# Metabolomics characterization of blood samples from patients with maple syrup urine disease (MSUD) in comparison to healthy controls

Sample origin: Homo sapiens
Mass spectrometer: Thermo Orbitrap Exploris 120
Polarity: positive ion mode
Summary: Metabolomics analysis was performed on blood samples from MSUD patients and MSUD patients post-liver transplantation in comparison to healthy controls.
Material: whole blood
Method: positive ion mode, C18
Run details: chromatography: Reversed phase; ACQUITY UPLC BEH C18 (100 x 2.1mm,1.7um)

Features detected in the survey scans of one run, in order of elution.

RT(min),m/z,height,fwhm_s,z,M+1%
2.26,83.536,4.3e6,4,-,-
2.26,166.072,7.8e5,6,-,-
2.28,70.013,1.1e6,42,-,-
2.29,73.532,5.0e6,13,-,-
2.29,440.965,2.4e6,2,2,42
2.29,441.216,1.8e6,3,-,-
2.29,587.618,1.6e6,3,3,101
2.30,254.817,1.4e6,5,-,-
2.30,136.076,9.3e5,2,-,-
2.31,100.025,6.7e6,22,1,14
2.31,88.076,5.5e6,2,-,-
2.31,118.035,1.1e6,38,-,-
2.31,272.160,9.3e5,4,-,-
2.31,94.045,1.2e7,3,-,-
2.31,103.112,4.4e6,3,-,-
2.31,381.721,9.7e5,5,2,49
2.32,82.066,1.2e7,2,-,-
2.32,346.517,8.3e5,4,3,57
2.33,209.126,9.7e5,7,-,-
2.33,332.181,9.3e5,6,-,-
2.33,544.920,8.2e5,2,3,79
2.34,170.081,1.5e6,7,-,-
2.34,260.160,1.2e6,9,-,-
2.35,84.078,1.2e6,9,-,-
2.35,95.049,1.1e6,2,-,-
2.37,318.166,4.7e6,4,2,21
2.37,386.555,4.3e6,3,3,56
2.37,355.676,3.6e6,3,2,34
2.37,208.647,1.9e6,4,2,26
2.37,85.029,1.7e6,7,-,-
2.37,359.103,1.1e6,4,-,-
2.37,173.081,9.4e5,5,-,-
2.37,323.187,7.7e5,2,-,-
2.38,370.729,1.5e6,3,2,35
2.38,579.329,1.1e6,3,2,48
2.38,295.181,1.1e6,3,2,41
2.38,83.536,3.9e6,5,-,-
2.38,203.139,2.4e6,5,-,-
2.38,237.123,1.2e6,3,-,-
2.38,288.191,7.9e5,4,-,-
2.39,490.712,5.4e6,3,2,46
2.39,119.086,2.7e6,24,-,-
2.39,242.099,2.5e6,4,-,-
2.39,346.196,1.4e6,3,-,-
2.39,376.171,1.1e6,3,-,-
2.39,355.565,9.7e5,3,-,-
2.39,387.188,8.9e5,4,-,-
2.40,189.123,7.5e6,5,1,8
2.40,142.061,1.2e6,4,-,-
2.40,655.652,9.4e5,2,-,-
2.40,202.107,9.0e5,4,-,-
2.40,373.859,7.9e5,3,3,65
2.41,86.097,6.6e6,72,-,-
2.41,176.074,4.2e6,6,1,8
2.41,249.126,1.3e6,4,-,-
2.41,196.097,3.1e6,3,-,-
2.41,233.149,2.6e6,4,1,12
2.41,136.076,1.5e6,7,-,-
2.42,384.187,3.8e6,3,2,44
2.42,224.631,1.4e6,4,-,-
2.43,110.009,7.8e6,3,-,-
2.43,118.086,3.7e6,2,-,-
2.44,82.066,1.3e7,8,-,-
2.44,114.074,7.6e6,4,-,-
2.44,123.040,4.9e6,22,-,-
2.44,82.014,4.4e6,11,-,-
2.44,94.546,1.7e6,16,-,-
2.44,394.171,1.0e6,4,-,-
2.44,452.177,8.3e5,3,-,-
2.45,103.112,6.4e6,8,-,-
2.45,90.526,3.8e6,51,-,-
2.45,180.088,1.3e6,8,-,-
2.45,95.049,1.1e6,2,-,-
2.45,229.118,7.9e5,5,-,-
2.45,88.076,6.2e6,4,-,-
2.45,142.071,1.8e6,16,1,18
2.45,360.212,1.4e6,3,-,-
2.45,212.091,9.4e5,4,-,-
2.45,195.123,8.2e5,9,-,-
2.46,110.009,8.7e6,2,-,-
2.46,201.123,3.0e6,6,-,-
2.46,141.102,9.2e5,4,-,-
2.46,317.181,7.9e5,5,-,-
2.47,261.144,2.7e6,5,1,14
2.47,243.134,1.8e6,5,-,-
2.48,432.701,5.8e6,3,2,36
2.49,82.066,1.3e7,3,-,-
2.49,370.539,5.9e6,5,3,62
2.49,231.170,3.1e6,4,-,-
2.49,100.076,2.1e6,20,-,-
2.49,361.171,1.8e6,4,-,-
2.49,278.407,1.0e6,5,-,-
2.49,373.207,8.0e5,4,-,-
2.49,384.114,2.7e6,3,1,15
2.49,555.306,1.3e6,5,2,67
2.49,304.150,1.2e6,4,-,-
2.49,95.049,1.1e6,3,-,-
2.49,252.072,1.0e6,4,-,-
2.50,419.705,5.2e6,3,2,43
2.50,278.157,1.9e6,6,2,26
2.50,364.536,1.4e6,5,3,51
2.51,349.517,1.4e6,4,3,70
2.51,375.679,1.2e6,5,2,44
2.51,237.649,7.7e5,2,-,-
2.52,82.066,1.4e7,3,-,-
2.52,110.009,9.0e6,4,-,-
2.52,118.086,4.2e6,5,-,-
2.52,83.086,3.2e6,13,-,-
2.52,94.546,1.8e6,3,-,-
2.52,167.013,8.3e5,34,-,-
2.53,94.045,1.3e7,13,-,-
2.53,327.955,1.0e6,3,-,-
2.53,382.687,8.5e5,2,-,-
2.53,100.025,5.9e6,3,-,-
2.53,276.180,4.2e6,3,1,16
2.53,346.677,3.2e6,4,2,35
2.53,344.181,1.1e6,3,1,32
2.54,375.187,1.1e7,3,2,34
2.54,114.074,7.9e6,3,-,-
2.54,82.014,4.3e6,6,-,-
2.54,254.629,7.8e5,4,-,-
2.55,102.092,8.0e6,6,-,-
2.55,365.192,1.1e6,3,-,-
2.55,334.160,8.6e5,6,-,-
2.56,229.154,6.4e6,11,1,12
2.56,246.144,2.2e6,4,-,-
2.56,312.191,1.1e6,6,-,-
2.57,103.112,7.1e6,9,-,-
2.57,74.531,1.1e6,32,-,-
2.57,176.074,3.0e6,7,-,-
2.57,241.154,1.7e6,12,-,-
2.58,330.167,1.8e6,4,2,32
2.58,253.118,1.4e6,3,-,-
2.59,110.009,9.2e6,4,-,-
2.59,114.074,8.4e6,4,-,-
2.59,146.117,7.9e6,4,1,9
2.59,280.129,1.7e6,4,-,-
2.59,188.077,1.3e6,15,-,-
2.60,123.040,5.2e6,6,-,-
2.60,94.547,1.4e6,8,-,-
2.60,358.196,1.2e6,4,2,52
2.60,102.034,1.1e6,23,-,-
2.60,308.165,1.0e6,3,-,-
2.60,125.038,8.8e5,30,-,-
2.61,100.025,6.5e6,4,-,-
2.61,490.743,9.4e5,3,-,-
2.61,338.134,1.9e6,4,-,-
2.61,272.233,1.1e6,5,-,-
2.61,141.006,9.0e5,28,-,-
2.62,83.038,3.9e6,33,-,-
2.62,362.155,9.3e5,3,-,-
2.62,337.150,9.1e5,5,-,-
2.63,100.025,6.5e6,13,1,14
2.63,231.170,2.2e6,5,1,13
2.64,88.076,6.1e6,2,-,-
2.64,118.086,4.1e6,8,-,-
2.64,327.841,2.5e6,4,3,56
2.64,84.067,1.6e6,2,-,-
2.64,84.078,1.4e6,9,-,-
2.64,491.258,1.2e6,4,2,65
2.64,143.072,1.1e6,3,-,-
2.64,223.107,2.8e6,4,1,13
2.64,239.149,9.2e5,4,-,-
2.64,191.094,8.5e5,13,-,-
2.65,132.102,1.1e7,12,-,-
2.65,330.202,1.3e6,4,-,-
2.65,148.051,8.7e5,15,-,-
2.66,365.181,2.6e6,3,2,59
2.66,83.015,8.2e5,30,-,-
2.67,159.092,1.2e7,4,1,13
2.67,130.065,1.2e7,4,1,10
2.67,132.081,7.0e6,4,1,12
2.67,170.060,6.3e6,3,1,10
2.67,143.073,3.5e6,3,-,-
2.67,273.071,3.4e6,3,1,15
2.67,142.071,3.1e6,11,-,-
2.67,227.079,2.6e6,6,-,-
2.67,142.065,2.1e6,3,-,-
2.67,206.094,1.4e6,3,-,-
2.67,91.045,1.0e6,39,-,-
2.67,141.051,9.8e5,31,-,-
2.67,409.187,9.7e5,2,-,-
2.67,160.082,8.9e5,11,-,-
2.68,160.076,2.5e6,3,-,-
2.68,115.054,1.9e6,4,-,-
2.68,221.092,1.7e6,5,-,-
2.68,463.227,1.5e6,3,3,89
2.68,363.160,1.3e6,2,3,81
2.68,177.091,1.2e6,58,-,-
2.68,157.076,1.2e6,3,-,-
2.68,84.012,8.3e5,34,-,-
2.68,237.123,1.3e6,2,-,-
2.68,243.053,1.1e6,3,-,-
2.68,343.197,8.1e5,3,-,-
2.70,136.062,3.7e6,4,-,-
2.71,202.033,8.7e6,4,-,-
2.71,268.022,7.6e6,5,1,22
2.71,95.049,4.0e6,6,-,-
2.71,104.050,2.9e6,4,-,-
2.71,138.023,2.3e6,5,-,-
2.71,224.026,2.1e6,3,-,-
2.71,89.039,1.9e6,4,-,-
2.71,328.079,1.3e6,5,-,-
2.71,222.029,6.4e6,3,-,-
2.71,165.010,5.6e6,4,-,-
2.71,155.039,5.3e6,3,-,-
2.71,203.042,4.3e6,3,-,-
2.71,183.021,4.1e6,4,-,-
2.71,622.093,3.7e6,4,-,-
2.71,125.015,3.6e6,4,-,-
2.71,335.105,2.9e6,4,-,-
2.71,155.026,2.3e6,4,-,-
2.71,157.036,2.2e6,3,-,-
2.71,188.075,2.0e6,3,-,-
2.71,167.007,2.0e6,4,-,-
2.71,113.015,1.9e6,4,-,-
2.71,303.059,1.8e6,2,-,-
2.71,139.031,1.4e6,6,-,-
2.71,624.091,1.3e6,2,-,-
2.72,201.045,1.1e7,4,-,-
2.72,202.035,6.7e6,4,-,-
2.72,620.095,4.0e6,2,-,-
2.72,156.075,2.8e6,3,-,-
2.72,182.036,2.5e6,3,-,-
2.72,200.797,2.3e6,4,-,-
2.72,421.055,2.0e6,4,-,-
2.72,303.052,1.7e6,5,-,-
2.72,101.039,1.6e6,2,-,-
2.72,202.024,1.6e6,3,-,-
2.72,80.075,1.2e6,4,-,-
2.72,202.017,1.1e6,5,-,-
2.73,114.073,9.9e6,6,-,-
2.73,201.994,3.7e6,3,-,-
2.73,79.076,2.5e6,13,-,-
2.73,391.108,2.4e6,4,-,-
2.73,156.004,2.0e6,2,-,-
2.73,309.048,2.0e6,5,-,-
2.73,348.176,1.9e6,8,-,-
2.73,202.067,1.9e6,4,-,-
2.73,157.046,1.8e6,4,-,-
2.73,77.039,1.6e6,4,-,-
2.73,315.128,1.4e6,5,-,-
2.73,469.058,1.2e6,3,-,-
2.74,313.131,4.4e6,4,-,-
2.74,144.065,3.3e6,4,-,-
2.74,102.047,3.3e6,4,-,-
2.74,286.032,2.5e6,4,-,-
2.74,389.202,2.5e6,3,-,-
2.74,336.085,1.7e6,3,-,-
2.74,152.036,3.4e6,28,-,-
2.74,214.050,2.1e6,3,-,-
2.74,71.030,1.7e6,25,-,-
2.74,260.043,1.7e6,4,-,-
2.75,94.045,1.4e7,4,-,-
2.75,192.069,5.2e6,4,-,-
2.75,280.129,1.5e6,2,-,-
2.75,247.128,1.5e6,3,-,-
2.75,72.081,1.4e6,12,-,-
2.75,145.049,1.3e6,8,-,-
2.75,251.164,1.3e6,54,-,-
2.75,127.039,1.1e6,9,-,-
2.76,115.095,1.2e7,8,-,-
2.76,177.091,1.5e6,118,-,-
2.77,195.101,2.6e6,244,-,-
2.77,99.081,9.2e5,46,-,-
2.77,125.096,8.1e5,5,-,-
2.77,146.117,7.8e5,4,-,-
2.78,102.092,9.4e6,13,-,-
2.78,94.546,3.1e6,6,-,-
2.78,81.070,3.0e6,44,-,-
2.78,274.646,1.8e6,2,-,-
2.78,463.236,1.1e6,4,-,-
2.78,120.024,1.0e6,57,-,-
2.78,184.084,8.0e5,3,-,-
2.78,110.009,1.2e7,13,-,-
2.78,201.044,2.9e6,2,-,-
2.78,397.177,1.8e6,2,-,-
2.78,376.170,1.7e6,8,-,-
2.78,525.626,8.4e5,6,-,-
2.79,91.058,4.1e6,3,-,-
2.80,232.154,1.2e6,7,-,-
2.80,159.028,8.3e5,18,-,-
2.81,199.169,2.4e6,309,-,-
2.81,382.195,1.1e6,6,-,-
2.81,368.144,7.7e5,4,-,-
2.81,83.038,5.4e6,5,-,-
2.81,83.086,5.0e6,25,-,-
2.81,249.157,3.5e6,12,1,19
2.81,524.956,2.0e6,4,3,73
2.81,258.660,1.1e6,5,2,46
2.81,471.747,9.9e5,3,-,-
2.81,237.123,9.7e5,3,-,-
2.81,70.013,9.6e5,43,-,-
2.81,290.170,7.9e5,3,-,-
2.82,94.546,2.2e6,6,-,-
2.82,393.970,1.9e6,4,-,-
2.82,98.985,1.0e6,71,-,-
2.83,447.988,1.8e6,5,2,46
2.83,209.165,1.8e6,16,-,-
2.83,318.165,1.2e6,4,-,-
2.84,228.178,4.9e6,13,-,-
2.84,97.065,2.2e6,189,-,-
2.84,130.050,1.2e6,49,-,-
2.84,362.191,1.0e6,9,-,-
2.84,158.096,1.0e6,11,-,-
2.84,121.084,1.0e6,9,-,-
2.84,283.175,1.0e6,6,-,-
2.84,355.170,8.9e5,8,2,43
2.84,549.270,8.0e5,7,-,-
2.84,300.201,7.8e5,5,-,-
2.85,180.102,1.3e7,3,1,10
2.85,200.098,2.1e6,6,-,-
2.85,113.060,1.3e6,207,-,-
2.85,448.239,1.3e6,3,-,-
2.85,99.531,8.9e5,65,-,-
2.85,114.087,8.5e5,3,-,-
2.85,231.170,3.5e6,4,-,-
2.85,390.186,2.3e6,3,-,-
2.85,137.015,2.0e6,4,-,-
2.85,480.776,1.9e6,3,2,42
2.85,150.058,1.5e6,36,-,-
2.85,499.903,8.8e5,4,3,74
2.85,135.080,8.4e5,42,-,-
2.85,433.963,7.9e5,2,-,-
2.86,246.170,1.3e7,7,1,14
2.86,200.038,2.0e6,2,-,-
2.86,596.982,1.6e6,4,3,95
2.86,154.036,1.1e6,3,-,-
2.87,350.688,2.2e6,2,2,34
2.87,413.208,1.9e6,3,2,53
2.87,473.265,1.6e6,2,2,58
2.87,630.823,8.7e5,2,2,87
2.87,437.260,8.5e5,3,-,-
2.87,433.712,8.4e5,3,-,-
2.88,110.009,1.2e7,6,-,-
2.88,83.536,6.2e6,20,-,-
2.88,658.675,2.0e6,11,-,-
2.88,74.033,1.7e6,9,-,-
2.88,269.095,1.1e6,4,-,-
2.88,455.970,8.6e5,2,-,-
2.89,100.025,7.3e6,4,-,-
2.89,607.290,1.1e6,3,-,-
2.89,499.499,9.8e5,8,-,-
2.89,248.095,9.1e5,4,-,-
2.90,84.960,1.0e6,15,-,-
2.90,149.048,1.0e6,15,-,-
2.90,403.218,9.4e5,4,-,-
2.91,73.532,8.4e6,14,-,-
2.91,82.014,6.1e6,14,-,-
2.91,91.058,3.6e6,4,-,-
2.91,529.789,3.0e6,3,2,55
2.91,395.407,2.7e6,11,-,-
2.91,455.719,1.1e6,5,-,-
2.92,494.007,7.5e6,11,2,56
2.92,88.076,6.5e6,10,-,-
2.92,86.097,3.9e6,8,-,-
2.92,607.624,1.2e6,6,-,-
2.92,195.065,9.4e5,23,-,-
2.92,132.102,1.1e7,7,-,-
2.92,103.112,9.1e6,21,-,-
2.92,458.236,1.3e6,4,3,69
2.93,142.071,4.7e6,16,-,-
2.93,84.078,1.9e6,10,-,-
2.93,395.808,1.4e6,12,-,-
2.93,265.154,8.1e5,4,-,-
2.93,495.009,7.9e5,10,-,-
2.94,115.095,1.1e7,3,-,-
2.94,100.025,7.5e6,3,-,-
2.94,494.759,1.9e6,8,-,-
2.94,286.176,1.5e6,5,-,-
2.94,84.078,1.4e6,6,-,-
2.94,114.115,9.9e5,3,-,-
2.95,84.067,1.9e6,4,-,-
2.95,114.097,1.1e6,2,-,-
2.96,659.010,1.4e6,4,-,-
2.96,149.074,1.4e6,4,-,-
2.96,261.144,1.0e6,5,-,-
2.96,494.258,6.7e6,11,-,-
2.96,395.607,2.3e6,9,-,-
2.96,658.341,2.3e6,9,-,-
2.96,261.126,1.0e6,4,-,-
2.96,301.119,1.0e6,3,-,-
2.96,279.137,9.4e5,3,-,-
2.96,499.750,8.6e5,9,-,-
2.97,82.014,5.8e6,3,-,-
2.97,344.181,2.1e6,4,1,20
2.97,86.060,9.5e5,14,-,-
2.98,640.365,9.4e5,10,-,-
2.99,96.081,9.7e5,15,-,-
2.99,308.686,9.6e5,3,-,-
2.99,136.073,4.3e6,17,1,8
2.99,326.207,9.1e5,8,-,-
2.99,79.055,7.8e5,23,-,-
3.00,100.025,7.9e6,6,-,-
3.00,615.976,1.0e6,5,3,56
3.01,461.983,2.2e6,6,2,65
3.01,114.096,1.5e6,11,-,-
3.01,114.069,1.2e6,8,-,-
3.01,159.149,9.6e5,17,-,-
3.01,321.599,8.3e5,3,-,-
